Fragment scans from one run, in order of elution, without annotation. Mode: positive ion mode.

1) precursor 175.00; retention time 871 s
51.023 119
55.055 269
57.070 318
58.065 266
59.061 385
62.929 789
64.927 381
65.039 259
67.054 174
69.070 141
72.044 175
73.076 134
79.059 176
81.077 243
83.093 299
91.059 432
93.074 177
95.053 163
95.090 195
102.094 277
105.071 170
107.087 163
118.086 544
119.049 246
121.966 119
135.044 216
138.993 999
140.991 434

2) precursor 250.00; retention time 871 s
53.039 254
55.055 413
57.070 439
59.061 925
65.039 370
67.054 303
68.050 466
69.070 265
79.059 362
81.077 375
83.093 274
91.059 730
93.074 354
95.053 294
95.090 436
105.071 194
107.087 270
109.101 265
113.060 189
115.054 242
119.049 215
121.101 222
127.015 421
128.953 275
168.175 308
208.170 323
209.201 999
236.164 258

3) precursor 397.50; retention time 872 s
55.055 71
56.050 42
57.070 44
59.061 999
62.982 47
65.039 26
67.054 49
69.034 49
69.070 95
71.086 45
79.059 85
81.077 47
89.066 41
91.059 120
93.074 26
95.090 32
96.085 83
97.068 26
105.071 62
113.060 337
114.091 154
119.049 155
128.953 120
133.086 37
149.023 35
322.249 55
340.259 47
381.135 31

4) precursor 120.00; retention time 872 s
53.003 80
53.039 73
55.055 216
56.050 62
58.029 174
58.065 999
59.049 557
59.061 264
59.073 775
60.045 311
62.929 154
64.927 66
65.039 122
67.054 145
68.050 61
69.034 138
69.070 147
79.059 155
81.077 105
91.059 241
93.074 56
95.053 63
95.065 130
98.988 281
100.079 382
105.071 66
114.091 60
118.086 583

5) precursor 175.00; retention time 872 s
51.023 127
55.055 297
57.070 280
58.065 267
59.061 447
62.929 696
64.927 313
65.039 288
67.054 192
69.070 156
72.044 190
73.076 128
79.059 170
81.077 237
83.093 300
91.059 421
93.074 177
95.053 165
95.090 209
102.094 228
105.071 176
107.087 182
118.086 560
119.049 241
119.086 135
135.044 226
138.993 999
140.991 430

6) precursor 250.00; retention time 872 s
53.039 262
55.055 420
57.070 441
59.061 999
65.039 384
67.054 351
68.050 468
69.070 275
79.059 330
81.077 408
83.093 277
91.059 717
93.074 373
95.053 302
95.090 506
105.046 183
105.071 192
107.087 272
109.101 310
115.054 235
119.049 182
121.101 236
127.015 445
128.953 302
168.175 274
208.170 268
209.201 966
236.164 210

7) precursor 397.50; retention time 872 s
55.055 72
56.050 46
57.070 46
59.061 999
62.982 49
67.054 53
69.034 39
69.070 91
71.086 43
79.059 82
81.077 48
89.066 49
91.059 112
93.074 27
95.090 36
96.085 82
99.084 25
105.071 50
107.968 25
113.060 321
114.091 159
119.049 137
128.954 140
133.086 36
149.023 37
322.249 65
340.259 52
381.135 34

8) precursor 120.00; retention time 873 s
50.016 54
53.003 66
53.039 82
55.055 191
56.050 60
58.029 178
58.065 999
59.049 681
59.061 213
59.073 754
60.045 297
62.929 172
64.927 99
65.039 108
67.054 143
69.034 129
69.070 154
79.059 147
81.077 94
91.059 195
95.053 69
95.065 110
98.988 263
100.079 362
105.071 62
112.099 64
113.107 56
118.086 567

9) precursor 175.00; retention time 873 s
55.055 265
57.070 223
58.065 260
59.061 374
62.929 821
64.927 371
65.039 252
67.054 165
69.070 132
72.044 172
73.076 134
79.059 146
81.077 207
83.093 258
91.059 405
93.074 157
95.053 142
95.090 180
102.094 161
105.071 152
107.087 142
118.086 550
119.049 214
119.086 119
121.966 116
135.044 214
138.993 999
140.991 442

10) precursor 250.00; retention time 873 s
53.039 252
55.055 452
57.070 448
59.061 999
65.039 380
67.054 385
68.050 429
69.070 321
79.059 390
81.077 462
83.093 354
91.059 790
93.074 390
95.053 338
95.090 591
105.046 196
105.071 200
107.087 293
109.101 367
115.054 252
119.049 227
121.101 265
123.080 206
127.015 472
128.953 315
168.175 297
208.170 220
209.201 979

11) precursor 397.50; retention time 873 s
55.055 70
56.050 42
57.070 45
59.061 999
62.982 46
67.054 47
69.034 36
69.070 95
71.086 47
79.059 86
81.077 47
89.066 50
91.059 101
93.074 27
95.090 34
96.085 77
97.068 25
105.071 44
113.060 289
114.091 155
119.049 116
128.953 138
133.086 37
136.052 38
149.023 34
322.249 63
340.259 57
381.135 32

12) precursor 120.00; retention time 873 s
51.023 51
53.003 73
53.039 64
55.055 182
56.050 59
58.029 136
58.065 999
59.049 551
59.061 223
59.073 744
60.045 290
62.929 187
64.927 85
65.039 100
67.054 137
69.034 110
69.070 127
70.065 49
79.059 137
81.077 87
91.059 180
95.054 75
95.065 111
98.988 236
100.079 309
105.071 57
112.100 53
118.086 518

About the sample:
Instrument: Q Exactive HF-X
Preparation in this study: PM2.5 filters extracted with water for WSOC; UHPLC Q Exactive HF-X Orbitrap, positive ESI, data-independent acquisition (DIA).
Material: retention time index standard mix
Run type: standard
Extract: water (water-soluble organic compounds)
Project: MCOH LC-Orbitrap HRMS ESI+ WSOC Dataset
Keywords: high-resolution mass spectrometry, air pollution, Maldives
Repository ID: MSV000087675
